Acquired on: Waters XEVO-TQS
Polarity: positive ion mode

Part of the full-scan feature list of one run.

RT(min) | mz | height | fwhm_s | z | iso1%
12.71 | 385.840 | 1.5e6 | 22 | - | -
12.71 | 256.014 | 1.4e6 | 22 | - | -
12.71 | 338.789 | 1.4e6 | 35 | - | -
12.71 | 298.330 | 1.3e6 | 22 | - | -
12.71 | 179.382 | 1.1e6 | 16 | - | -
12.76 | 199.229 | 3.1e6 | 96 | - | -
12.76 | 360.746 | 2.0e6 | 246 | - | -
12.76 | 164.722 | 1.6e6 | 44 | - | -
12.76 | 395.762 | 1.6e6 | 35 | - | -
12.76 | 162.289 | 1.2e6 | 16 | - | -
12.82 | 256.911 | 1.9e6 | 93 | - | -
12.82 | 256.655 | 1.9e6 | 63 | - | -
12.82 | 181.751 | 1.1e6 | 32 | - | -
12.82 | 163.761 | 9.6e5 | 35 | - | -
12.87 | 136.104 | 2.8e6 | 38 | - | -
12.87 | 182.327 | 1.1e6 | 25 | - | -
12.92 | 135.783 | 1.7e6 | 22 | - | -
12.92 | 361.066 | 1.6e6 | 76 | - | -
12.92 | 361.258 | 1.4e6 | 47 | - | -
12.92 | 465.921 | 1.1e6 | 25 | - | -
12.97 | 394.994 | 4.5e6 | 16 | - | -
12.97 | 394.674 | 3.7e6 | 35 | - | -
12.97 | 394.866 | 3.3e6 | 101 | - | -
12.97 | 124.131 | 3.3e6 | 47 | - | -
12.97 | 218.883 | 3.2e6 | 19 | - | -
12.97 | 219.011 | 3.1e6 | 25 | - | -
12.97 | 219.075 | 2.9e6 | 25 | - | -
12.97 | 218.819 | 2.6e6 | 16 | - | -
12.97 | 219.203 | 2.2e6 | 13 | - | -
12.97 | 218.691 | 1.9e6 | 16 | - | -
12.97 | 136.360 | 1.7e6 | 32 | - | -
12.97 | 278.613 | 1.7e6 | 89 | - | -
12.97 | 149.804 | 1.7e6 | 22 | - | -
12.97 | 371.436 | 1.6e6 | 19 | - | -
12.97 | 394.546 | 1.6e6 | 54 | - | -
12.97 | 395.698 | 1.6e6 | 35 | - | -
12.97 | 139.433 | 1.5e6 | 32 | - | -
12.97 | 119.073 | 1.4e6 | 28 | - | -
12.97 | 465.729 | 1.3e6 | 22 | - | -
12.97 | 371.116 | 1.2e6 | 16 | - | -
12.97 | 396.146 | 1.1e6 | 51 | - | -
13.03 | 366.891 | 1.8e6 | 32 | - | -
13.03 | 422.712 | 1.7e6 | 25 | - | -
13.03 | 396.338 | 1.6e6 | 19 | - | -
13.03 | 423.032 | 1.3e6 | 51 | - | -
13.03 | 149.868 | 1.2e6 | 66 | - | -
13.03 | 422.904 | 1.2e6 | 60 | - | -
13.03 | 219.331 | 1.1e6 | 22 | - | -
13.08 | 333.283 | 2.4e6 | 134 | - | -
13.08 | 119.201 | 2.4e6 | 35 | - | -
13.08 | 394.610 | 1.9e6 | 79 | - | -
13.08 | 150.060 | 1.3e6 | 41 | - | -
13.08 | 164.850 | 1.1e6 | 13 | - | -
13.13 | 140.777 | 1.6e6 | 25 | - | -
13.13 | 200.253 | 1.5e6 | 25 | - | -
13.13 | 371.500 | 1.5e6 | 25 | - | -
13.13 | 140.649 | 1.4e6 | 28 | - | -
13.13 | 139.369 | 1.3e6 | 57 | - | -
13.19 | 360.938 | 1.8e6 | 269 | - | -
13.19 | 367.083 | 1.3e6 | 79 | - | -
13.19 | 336.996 | 1.2e6 | 38 | - | -
13.19 | 305.244 | 1.2e6 | 28 | - | -
13.19 | 298.266 | 1.2e6 | 35 | - | -
13.19 | 366.955 | 9.5e5 | 25 | - | -
13.24 | 360.362 | 2.5e6 | 66 | - | -
13.24 | 161.969 | 1.3e6 | 28 | - | -
13.29 | 366.763 | 1.4e6 | 28 | - | -
13.29 | 359.146 | 1.0e6 | 44 | - | -
13.34 | 358.890 | 1.9e6 | 111 | - | -
13.34 | 119.009 | 1.9e6 | 133 | - | -
13.34 | 297.562 | 1.7e6 | 25 | - | -
13.34 | 256.911 | 1.1e6 | 22 | - | -
13.34 | 336.932 | 1.1e6 | 41 | - | -
13.40 | 123.683 | 2.5e6 | 51 | - | -
13.40 | 162.161 | 1.2e6 | 35 | - | -
13.40 | 279.381 | 1.2e6 | 35 | - | -
13.40 | 199.741 | 1.0e6 | 22 | - | -
13.45 | 178.678 | 1.8e6 | 130 | - | -
13.45 | 181.815 | 1.8e6 | 120 | - | -
13.45 | 493.318 | 1.0e6 | 44 | - | -
13.50 | 179.062 | 2.8e6 | 226 | - | -
13.50 | 422.520 | 2.7e6 | 32 | - | -
13.55 | 119.073 | 1.7e6 | 25 | - | -
13.55 | 304.668 | 1.3e6 | 35 | - | -
13.55 | 164.209 | 1.1e6 | 16 | - | -
13.61 | 182.135 | 1.5e6 | 32 | - | -
13.66 | 149.676 | 9.9e5 | 28 | - | -
13.66 | 118.881 | 9.5e5 | 35 | - | -
13.66 | 715.878 | 9.3e5 | 35 | - | -
13.71 | 333.411 | 2.1e6 | 101 | - | -
13.71 | 164.850 | 1.4e6 | 25 | - | -
13.71 | 348.711 | 1.2e6 | 35 | - | -
13.71 | 135.911 | 9.0e5 | 47 | - | -
13.77 | 182.007 | 1.9e6 | 73 | - | -
13.77 | 423.032 | 1.6e6 | 22 | - | -
13.77 | 97.625 | 1.4e6 | 44 | - | -
13.77 | 165.234 | 1.4e6 | 16 | - | -
13.82 | 465.921 | 1.7e6 | 60 | - | -
13.82 | 178.614 | 1.5e6 | 25 | - | -
13.82 | 303.708 | 1.3e6 | 25 | - | -
13.82 | 305.308 | 1.2e6 | 32 | - | -
13.87 | 303.836 | 3.6e6 | 22 | - | -
13.87 | 164.786 | 1.9e6 | 98 | - | -
13.87 | 305.244 | 1.6e6 | 95 | - | -
13.87 | 422.840 | 1.4e6 | 16 | - | -
13.87 | 136.104 | 1.2e6 | 35 | - | -
13.87 | 360.682 | 1.1e6 | 13 | - | -
13.87 | 182.263 | 1.0e6 | 32 | - | -
13.87 | 136.232 | 1.0e6 | 76 | - | -
13.92 | 178.870 | 2.4e6 | 152 | - | -
13.92 | 135.783 | 2.2e6 | 54 | - | -
13.92 | 361.066 | 1.3e6 | 79 | - | -
13.92 | 466.049 | 1.0e6 | 35 | - | -
13.98 | 179.318 | 2.5e6 | 108 | - | -
13.98 | 492.998 | 2.1e6 | 35 | - | -
13.98 | 360.810 | 1.9e6 | 117 | - | -
13.98 | 359.786 | 1.9e6 | 25 | - | -
13.98 | 359.210 | 1.4e6 | 25 | - | -
13.98 | 305.372 | 1.3e6 | 41 | - | -
13.98 | 165.106 | 1.2e6 | 41 | - | -
13.98 | 199.933 | 1.1e6 | 16 | - | -
13.98 | 361.258 | 9.4e5 | 28 | - | -
14.03 | 421.880 | 4.3e6 | 22 | - | -
14.03 | 124.387 | 2.0e6 | 54 | - | -
14.03 | 305.116 | 1.7e6 | 63 | - | -
14.03 | 139.305 | 1.4e6 | 25 | - | -
14.03 | 278.613 | 1.4e6 | 38 | - | -
14.03 | 162.033 | 1.3e6 | 79 | - | -
14.03 | 297.626 | 1.2e6 | 44 | - | -
14.03 | 182.199 | 1.2e6 | 32 | - | -
14.08 | 171.124 | 1.6e6 | 22 | - | -
14.08 | 304.668 | 1.3e6 | 44 | - | -
14.13 | 125.092 | 1.4e6 | 28 | - | -
14.13 | 135.847 | 1.3e6 | 44 | - | -
14.13 | 361.322 | 1.2e6 | 32 | - | -
14.13 | 361.130 | 1.2e6 | 13 | - | -
14.13 | 423.096 | 1.1e6 | 22 | - | -
14.19 | 180.471 | 1.2e6 | 28 | - | -
14.19 | 123.683 | 1.2e6 | 25 | - | -
14.24 | 182.071 | 1.6e6 | 79 | - | -
14.24 | 178.614 | 1.4e6 | 38 | - | -
14.24 | 119.137 | 1.4e6 | 35 | - | -
14.24 | 202.174 | 1.0e6 | 28 | - | -
14.29 | 164.978 | 1.4e6 | 63 | - | -
14.29 | 149.996 | 1.3e6 | 25 | - | -
14.29 | 199.741 | 1.1e6 | 16 | - | -
14.29 | 422.648 | 1.0e6 | 25 | - | -
14.35 | 359.082 | 1.7e6 | 35 | - | -
14.35 | 118.817 | 1.0e6 | 41 | - | -
14.40 | 331.683 | 1.7e6 | 47 | - | -
14.40 | 199.869 | 1.7e6 | 51 | - | -
14.40 | 119.201 | 1.1e6 | 44 | - | -
14.45 | 360.426 | 2.3e6 | 123 | - | -
14.45 | 164.017 | 1.8e6 | 19 | - | -
14.45 | 421.560 | 1.4e6 | 76 | - | -
14.45 | 348.391 | 9.8e5 | 16 | - | -
14.50 | 332.771 | 3.2e6 | 13 | - | -
14.50 | 360.746 | 1.9e6 | 47 | - | -
14.50 | 358.953 | 1.6e6 | 120 | - | -
14.50 | 304.988 | 1.3e6 | 54 | - | -
14.50 | 118.881 | 1.2e6 | 70 | - | -
14.50 | 333.667 | 1.0e6 | 19 | - | -
14.50 | 396.146 | 9.3e5 | 16 | - | -
14.56 | 304.796 | 1.8e6 | 35 | - | -
14.56 | 407.989 | 1.0e6 | 22 | - | -
14.56 | 119.073 | 9.4e5 | 57 | - | -
14.56 | 181.943 | 8.6e5 | 38 | - | -
14.61 | 564.306 | 1.7e6 | 28 | - | -
14.61 | 361.130 | 1.3e6 | 66 | - | -
14.61 | 123.619 | 1.2e6 | 41 | - | -
14.61 | 161.969 | 1.2e6 | 32 | - | -
14.61 | 563.858 | 1.1e6 | 38 | - | -
14.66 | 492.870 | 1.9e6 | 44 | - | -
14.66 | 182.135 | 1.5e6 | 54 | - | -
14.66 | 423.032 | 1.4e6 | 60 | - | -
14.66 | 423.224 | 1.3e6 | 47 | - | -
14.66 | 199.357 | 1.3e6 | 28 | - | -
14.66 | 466.241 | 1.2e6 | 47 | - | -
14.66 | 164.850 | 1.1e6 | 19 | - | -
14.71 | 200.061 | 2.0e6 | 22 | - | -
14.71 | 161.777 | 1.4e6 | 117 | - | -
14.71 | 371.052 | 1.3e6 | 47 | - | -
14.71 | 165.106 | 1.0e6 | 28 | - | -
14.77 | 358.825 | 1.6e6 | 108 | - | -
14.77 | 140.777 | 1.5e6 | 28 | - | -
14.77 | 278.549 | 1.1e6 | 38 | - | -
14.77 | 493.254 | 9.9e5 | 25 | - | -
14.82 | 119.329 | 1.8e6 | 22 | - | -
14.82 | 161.905 | 1.7e6 | 92 | - | -
14.82 | 161.841 | 1.0e6 | 28 | - | -
14.82 | 119.137 | 9.4e5 | 25 | - | -
14.87 | 333.603 | 1.9e6 | 82 | - | -
14.87 | 370.860 | 1.6e6 | 25 | - | -
14.87 | 407.861 | 1.3e6 | 41 | - | -
14.87 | 305.436 | 1.3e6 | 38 | - | -
14.93 | 361.194 | 1.5e6 | 32 | - | -
14.93 | 370.988 | 1.0e6 | 19 | - | -
14.93 | 422.776 | 9.8e5 | 60 | - | -
14.93 | 337.188 | 9.8e5 | 22 | - | -
14.93 | 414.070 | 8.6e5 | 28 | - | -
14.93 | 118.753 | 7.6e5 | 16 | - | -
14.98 | 178.614 | 1.7e6 | 54 | - | -
14.98 | 198.653 | 1.1e6 | 25 | - | -
15.03 | 371.116 | 1.6e6 | 146 | - | -
15.03 | 165.042 | 1.5e6 | 28 | - | -
15.08 | 138.985 | 1.3e6 | 25 | - | -
15.08 | 396.146 | 9.8e5 | 35 | - | -
15.08 | 179.382 | 9.7e5 | 19 | - | -
15.14 | 395.570 | 1.9e6 | 19 | - | -
15.14 | 423.096 | 1.1e6 | 51 | - | -
15.14 | 359.786 | 9.9e5 | 25 | - | -
15.19 | 432.122 | 2.2e6 | 44 | - | -
15.19 | 564.050 | 1.2e6 | 16 | - | -
15.24 | 305.052 | 1.3e6 | 57 | - | -
15.24 | 367.019 | 1.2e6 | 38 | - | -
15.24 | 804.271 | 9.6e5 | 28 | - | -
15.29 | 304.988 | 1.5e6 | 28 | - | -
15.29 | 361.258 | 1.4e6 | 32 | - | -
15.29 | 305.308 | 1.3e6 | 22 | - | -
15.29 | 337.060 | 1.0e6 | 51 | - | -
15.29 | 162.161 | 1.0e6 | 32 | - | -
15.35 | 422.712 | 1.3e6 | 22 | - | -
15.35 | 360.874 | 1.0e6 | 82 | - | -
15.35 | 278.549 | 9.2e5 | 16 | - | -
15.35 | 149.228 | 7.0e5 | 28 | - | -
15.40 | 305.116 | 1.5e6 | 57 | - | -
15.40 | 435.002 | 8.1e5 | 38 | - | -
15.45 | 358.505 | 9.3e5 | 73 | - | -
15.51 | 304.604 | 2.0e6 | 60 | - | -
15.51 | 371.180 | 1.1e6 | 22 | - | -
15.51 | 564.114 | 1.0e6 | 38 | - | -
15.56 | 371.372 | 1.2e6 | 47 | - | -
15.61 | 348.327 | 1.1e6 | 25 | - | -
15.61 | 492.934 | 1.0e6 | 25 | - | -
15.61 | 366.891 | 9.4e5 | 44 | - | -
15.66 | 423.096 | 9.1e5 | 16 | - | -
15.66 | 395.506 | 8.5e5 | 22 | - | -
15.66 | 336.868 | 8.1e5 | 44 | - | -
15.72 | 118.945 | 1.0e6 | 25 | - | -
15.72 | 371.052 | 1.0e6 | 38 | - | -
15.72 | 505.928 | 9.3e5 | 32 | - | -
15.72 | 162.033 | 9.1e5 | 60 | - | -
15.72 | 161.841 | 6.9e5 | 22 | - | -
15.82 | 550.736 | 1.1e6 | 22 | - | -
15.82 | 336.676 | 9.6e5 | 22 | - | -
15.87 | 161.905 | 1.0e6 | 60 | - | -
15.87 | 304.668 | 9.8e5 | 32 | - | -
15.93 | 304.732 | 9.3e5 | 22 | - | -
15.98 | 144.875 | 1.2e6 | 54 | - | -
15.98 | 359.850 | 1.2e6 | 66 | - | -
15.98 | 337.316 | 1.2e6 | 76 | - | -
15.98 | 366.699 | 1.1e6 | 25 | - | -
16.03 | 421.560 | 1.4e6 | 54 | - | -
16.03 | 305.372 | 1.0e6 | 38 | - | -
16.03 | 395.698 | 9.6e5 | 19 | - | -
16.03 | 247.180 | 8.6e5 | 16 | - | -
16.03 | 353.960 | 8.3e5 | 25 | - | -
16.09 | 387.888 | 1.1e6 | 35 | - | -
16.09 | 161.969 | 8.7e5 | 35 | - | -
16.09 | 280.085 | 8.6e5 | 57 | - | -
16.09 | 267.986 | 6.3e5 | 25 | - | -
16.14 | 354.088 | 8.6e5 | 16 | - | -
16.14 | 135.719 | 8.4e5 | 28 | - | -
16.19 | 359.210 | 1.5e6 | 41 | - | -
16.19 | 550.608 | 1.5e6 | 66 | - | -
16.19 | 280.213 | 1.1e6 | 19 | - | -
16.19 | 350.888 | 8.9e5 | 25 | - | -
16.19 | 422.904 | 8.7e5 | 38 | - | -
16.19 | 178.550 | 8.2e5 | 32 | - | -
16.30 | 563.858 | 1.3e6 | 19 | - | -
16.30 | 358.633 | 9.8e5 | 28 | - | -
16.30 | 304.924 | 8.7e5 | 22 | - | -
16.35 | 337.124 | 1.1e6 | 82 | - | -
16.35 | 367.147 | 1.1e6 | 35 | - | -
16.40 | 550.287 | 1.5e6 | 28 | - | -
16.40 | 520.138 | 1.2e6 | 28 | - | -
16.40 | 385.968 | 8.8e5 | 28 | - | -
16.51 | 551.120 | 1.2e6 | 19 | - | -
16.51 | 366.635 | 9.3e5 | 25 | - | -
16.51 | 429.945 | 8.6e5 | 25 | - | -
16.56 | 432.058 | 1.0e6 | 60 | - | -
16.56 | 367.019 | 8.8e5 | 32 | - | -
16.56 | 268.114 | 7.9e5 | 32 | - | -
16.56 | 178.614 | 6.9e5 | 25 | - | -
16.61 | 179.318 | 1.8e6 | 19 | - | -
16.61 | 180.919 | 1.4e6 | 16 | - | -
16.61 | 353.896 | 1.1e6 | 38 | - | -
16.61 | 333.475 | 8.6e5 | 25 | - | -
16.67 | 360.874 | 1.5e6 | 41 | - | -
16.67 | 171.252 | 7.7e5 | 16 | - | -
16.72 | 304.540 | 2.2e6 | 22 | - | -
16.72 | 768.364 | 1.4e6 | 19 | - | -
16.72 | 768.172 | 1.3e6 | 19 | - | -
16.72 | 551.632 | 1.3e6 | 25 | - | -
16.72 | 367.211 | 1.1e6 | 32 | - | -
16.77 | 550.672 | 1.5e6 | 51 | - | -
16.77 | 782.829 | 1.3e6 | 25 | - | -
16.77 | 721.127 | 1.1e6 | 28 | - | -
16.82 | 768.620 | 1.8e6 | 25 | - | -
16.82 | 550.416 | 1.7e6 | 35 | - | -
16.82 | 550.031 | 1.5e6 | 28 | - | -
16.88 | 366.955 | 1.5e6 | 35 | - | -
16.88 | 359.978 | 1.4e6 | 95 | - | -
16.88 | 550.864 | 1.0e6 | 54 | - | -
16.93 | 550.095 | 1.4e6 | 57 | - | -
16.93 | 783.725 | 8.6e5 | 19 | - | -
16.98 | 361.194 | 1.4e6 | 41 | - | -
17.03 | 332.771 | 1.6e6 | 25 | - | -
17.03 | 333.347 | 1.5e6 | 16 | - | -
17.14 | 796.399 | 3.4e6 | 28 | - | -
17.14 | 796.847 | 2.6e6 | 22 | - | -
17.14 | 333.155 | 2.1e6 | 13 | - | -
17.14 | 179.190 | 2.0e6 | 19 | - | -
17.19 | 796.271 | 4.3e6 | 22 | - | -
17.19 | 796.655 | 3.2e6 | 38 | - | -
17.19 | 178.870 | 3.1e6 | 19 | - | -
17.19 | 123.619 | 2.4e6 | 13 | - | -
17.25 | 810.224 | 5.2e6 | 32 | - | -
17.25 | 796.335 | 3.9e6 | 25 | - | -
17.25 | 810.032 | 3.9e6 | 28 | - | -
17.25 | 796.591 | 3.4e6 | 25 | - | -
17.25 | 796.527 | 3.3e6 | 38 | - | -
17.25 | 809.968 | 3.2e6 | 16 | - | -
17.30 | 810.352 | 5.3e6 | 28 | - | -
17.30 | 810.864 | 4.5e6 | 13 | - | -
17.30 | 149.932 | 4.2e6 | 19 | - | -
17.30 | 358.825 | 4.1e6 | 38 | - | -
17.30 | 810.928 | 4.0e6 | 19 | - | -
17.30 | 810.672 | 3.9e6 | 38 | - | -
17.30 | 811.440 | 3.8e6 | 22 | - | -
17.30 | 796.079 | 3.4e6 | 22 | - | -
17.30 | 309.917 | 3.4e6 | 16 | - | -
17.30 | 796.975 | 2.8e6 | 19 | - | -
17.30 | 797.295 | 2.7e6 | 28 | - | -
17.35 | 824.113 | 6.0e6 | 25 | - | -
17.35 | 824.625 | 5.7e6 | 35 | - | -
17.35 | 138.921 | 5.5e6 | 190 | - | -
17.35 | 138.728 | 5.2e6 | 161 | - | -
17.35 | 810.608 | 5.1e6 | 25 | - | -
17.35 | 810.288 | 4.9e6 | 35 | - | -
17.35 | 810.416 | 4.7e6 | 35 | - | -
17.35 | 810.544 | 4.7e6 | 32 | - | -
17.35 | 824.753 | 4.6e6 | 32 | - | -
17.35 | 810.096 | 4.4e6 | 22 | - | -
17.35 | 810.736 | 4.0e6 | 25 | - | -
17.35 | 823.985 | 4.0e6 | 19 | - | -
17.35 | 825.713 | 3.9e6 | 22 | - | -
17.35 | 139.369 | 3.7e6 | 22 | - | -
17.35 | 358.633 | 3.4e6 | 28 | - | -
17.35 | 551.376 | 3.4e6 | 32 | - | -
17.35 | 796.463 | 3.4e6 | 32 | - | -
17.35 | 825.649 | 3.4e6 | 13 | - | -
17.35 | 358.953 | 3.4e6 | 44 | - | -
17.35 | 408.309 | 3.3e6 | 76 | - | -
17.35 | 825.137 | 3.1e6 | 32 | - | -
17.40 | 138.857 | 7.6e6 | 57 | - | -
17.40 | 824.433 | 6.4e6 | 32 | - | -
17.40 | 346.278 | 6.4e6 | 433 | - | -
17.40 | 139.177 | 5.8e6 | 240 | - | -
17.40 | 810.480 | 5.7e6 | 25 | - | -
17.40 | 824.689 | 5.6e6 | 35 | - | -
17.40 | 824.241 | 5.5e6 | 32 | - | -
17.40 | 138.792 | 5.1e6 | 136 | - | -
17.40 | 139.241 | 5.0e6 | 104 | - | -
17.40 | 824.049 | 4.9e6 | 35 | - | -
17.40 | 824.177 | 4.6e6 | 35 | - | -
17.40 | 810.160 | 4.5e6 | 32 | - | -
17.40 | 824.945 | 4.3e6 | 35 | - | -
17.40 | 825.201 | 4.2e6 | 19 | - | -
17.40 | 408.117 | 4.0e6 | 47 | - | -
17.40 | 810.800 | 3.9e6 | 28 | - | -
17.40 | 243.082 | 3.9e6 | 32 | - | -
17.40 | 243.018 | 3.4e6 | 19 | - | -
17.40 | 825.585 | 3.4e6 | 16 | - | -
17.40 | 149.740 | 3.0e6 | 41 | - | -
17.40 | 364.075 | 3.0e6 | 32 | - | -
17.40 | 202.046 | 3.0e6 | 25 | - | -
17.46 | 337.060 | 7.5e6 | 142 | - | -
17.46 | 824.561 | 6.4e6 | 38 | - | -
17.46 | 824.305 | 6.3e6 | 28 | - | -
17.46 | 337.124 | 6.0e6 | 275 | - | -
17.46 | 154.030 | 5.0e6 | 101 | - | -
17.46 | 138.664 | 4.2e6 | 70 | - | -
17.46 | 825.457 | 4.0e6 | 28 | - | -
17.46 | 408.181 | 3.9e6 | 54 | - | -
17.46 | 153.966 | 3.9e6 | 54 | - | -
17.46 | 825.521 | 3.9e6 | 25 | - | -
17.46 | 825.393 | 3.6e6 | 22 | - | -
17.46 | 825.009 | 3.2e6 | 19 | - | -
17.46 | 358.697 | 3.1e6 | 73 | - | -
17.46 | 201.982 | 2.9e6 | 25 | - | -
17.46 | 347.047 | 2.8e6 | 19 | - | -
17.51 | 824.497 | 7.2e6 | 28 | - | -
17.51 | 337.188 | 6.7e6 | 187 | - | -
17.51 | 824.369 | 6.5e6 | 35 | - | -
17.51 | 824.881 | 5.0e6 | 19 | - | -
17.51 | 824.817 | 4.8e6 | 32 | - | -
17.51 | 153.838 | 4.7e6 | 63 | - | -
17.51 | 191.162 | 4.2e6 | 32 | - | -
17.51 | 248.204 | 3.9e6 | 19 | - | -
